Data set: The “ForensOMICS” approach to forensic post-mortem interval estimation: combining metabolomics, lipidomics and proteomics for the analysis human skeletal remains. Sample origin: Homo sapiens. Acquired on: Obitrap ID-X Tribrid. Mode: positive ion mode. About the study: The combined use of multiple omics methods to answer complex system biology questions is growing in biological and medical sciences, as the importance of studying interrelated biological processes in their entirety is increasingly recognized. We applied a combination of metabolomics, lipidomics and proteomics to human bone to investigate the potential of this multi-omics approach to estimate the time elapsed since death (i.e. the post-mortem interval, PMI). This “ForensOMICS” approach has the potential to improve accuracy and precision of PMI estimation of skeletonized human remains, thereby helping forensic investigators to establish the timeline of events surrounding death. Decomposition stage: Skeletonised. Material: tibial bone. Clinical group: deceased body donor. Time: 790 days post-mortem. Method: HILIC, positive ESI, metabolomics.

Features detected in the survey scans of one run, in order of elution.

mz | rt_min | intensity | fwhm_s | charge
668.480 | 6.03 | 2.1e5 | 14 | -
602.441 | 6.03 | 1.8e5 | 6 | -
327.200 | 6.03 | 1.6e5 | 16 | -
836.587 | 6.03 | 1.5e5 | 14 | 2
439.229 | 6.03 | 1.5e5 | 6 | -
880.111 | 6.03 | 1.4e5 | 17 | 2
461.211 | 6.03 | 9.5e4 | 6 | -
607.762 | 6.03 | 9.4e4 | 5 | -
468.388 | 6.03 | 7.6e4 | 13 | -
722.508 | 6.03 | 7.3e4 | 10 | -
408.368 | 6.03 | 6.7e4 | 6 | -
713.008 | 6.03 | 6.6e4 | 6 | -
909.620 | 6.03 | 6.2e4 | 6 | -
392.748 | 6.03 | 6.0e4 | 6 | -
828.514 | 6.03 | 5.6e4 | 17 | -
844.584 | 6.03 | 5.5e4 | 23 | -
789.610 | 6.03 | 5.3e4 | 13 | -
409.185 | 6.03 | 5.2e4 | 16 | -
629.470 | 6.03 | 5.2e4 | 5 | -
445.789 | 6.03 | 5.1e4 | 55 | -
466.409 | 6.03 | 5.1e4 | 5 | -
430.264 | 6.03 | 5.1e4 | 8 | -
602.942 | 6.03 | 4.9e4 | 27 | -
308.121 | 6.03 | 4.8e4 | 6 | -
651.788 | 6.03 | 4.7e4 | 9 | -
460.311 | 6.03 | 4.7e4 | 13 | -
936.565 | 6.03 | 4.7e4 | 10 | -
427.230 | 6.03 | 4.7e4 | 5 | -
286.139 | 6.04 | 1.4e5 | 9 | -
197.091 | 6.04 | 1.4e5 | 6 | -
272.123 | 6.05 | 2.6e5 | 9 | 1
173.460 | 6.05 | 1.4e5 | 8 | -
294.105 | 6.05 | 1.3e5 | 9 | -
858.600 | 6.05 | 9.5e4 | 14 | -
171.112 | 6.05 | 5.3e4 | 6 | -
169.097 | 6.05 | 4.8e4 | 10 | -
286.186 | 6.06 | 5.0e4 | 5 | -
173.462 | 6.10 | 3.2e5 | 3 | -
231.170 | 6.10 | 1.2e5 | 7 | -
843.581 | 6.10 | 1.1e5 | 9 | -
622.439 | 6.10 | 1.0e5 | 3 | -
636.444 | 6.10 | 9.9e4 | 9 | -
583.074 | 6.10 | 9.8e4 | 5 | -
612.759 | 6.10 | 9.8e4 | 3 | -
924.138 | 6.10 | 9.1e4 | 13 | -
864.533 | 6.10 | 8.3e4 | 8 | -
822.571 | 6.10 | 7.5e4 | 7 | -
437.235 | 6.10 | 7.3e4 | 12 | -
393.209 | 6.10 | 7.2e4 | 17 | -
415.291 | 6.10 | 7.0e4 | 5 | -
472.251 | 6.10 | 6.8e4 | 8 | -
524.281 | 6.10 | 6.6e4 | 10 | -
583.743 | 6.10 | 6.3e4 | 12 | -
327.165 | 6.10 | 6.3e4 | 6 | -
511.828 | 6.10 | 6.1e4 | 19 | -
658.473 | 6.10 | 6.0e4 | 8 | -
910.122 | 6.10 | 5.9e4 | 8 | -
842.524 | 6.10 | 5.3e4 | 4 | -
613.093 | 6.10 | 5.2e4 | 2 | -
151.086 | 6.12 | 1.5e5 | 7 | -
406.169 | 6.12 | 7.6e4 | 7 | -
278.110 | 6.15 | 2.4e5 | 11 | 1
252.095 | 6.15 | 1.4e5 | 7 | -
228.170 | 6.15 | 1.1e5 | 5 | -
201.098 | 6.15 | 7.9e4 | 5 | -
323.132 | 6.15 | 5.6e4 | 11 | -
301.150 | 6.15 | 4.7e4 | 12 | -
131.094 | 6.16 | 2.2e5 | 7 | -
578.412 | 6.16 | 1.3e5 | 3 | -
211.107 | 6.16 | 8.5e4 | 14 | -
426.234 | 6.16 | 8.3e4 | 9 | -
230.113 | 6.16 | 6.7e4 | 8 | -
148.108 | 6.16 | 6.7e4 | 8 | -
342.177 | 6.16 | 4.6e4 | 7 | -
290.116 | 6.17 | 5.3e4 | 8 | -
428.213 | 6.17 | 4.9e4 | 11 | -
537.675 | 6.18 | 3.4e5 | 40 | -
149.128 | 6.18 | 3.2e5 | 6 | -
621.391 | 6.18 | 3.1e5 | 51 | -
508.659 | 6.18 | 3.1e5 | 3 | -
665.919 | 6.18 | 2.9e5 | 41 | -
578.077 | 6.18 | 2.6e5 | 3 | -
858.099 | 6.18 | 2.6e5 | 2 | -
239.102 | 6.18 | 2.3e5 | 11 | 1
652.410 | 6.18 | 2.1e5 | 82 | -
611.387 | 6.18 | 2.0e5 | 2 | -
646.468 | 6.18 | 1.9e5 | 8 | -
489.314 | 6.18 | 1.7e5 | 8 | -
533.339 | 6.18 | 1.7e5 | 11 | 2
622.103 | 6.18 | 1.7e5 | 2 | -
384.188 | 6.18 | 1.6e5 | 6 | -
511.326 | 6.18 | 1.5e5 | 31 | -
464.298 | 6.18 | 1.4e5 | 3 | 3
740.462 | 6.18 | 1.1e5 | 21 | -
729.591 | 6.18 | 1.0e5 | 5 | -
945.651 | 6.18 | 8.4e4 | 4 | -
196.069 | 6.18 | 7.5e4 | 6 | -
627.101 | 6.18 | 7.1e4 | 3 | -
815.077 | 6.18 | 6.6e4 | 2 | -
668.982 | 6.18 | 6.4e4 | 7 | -
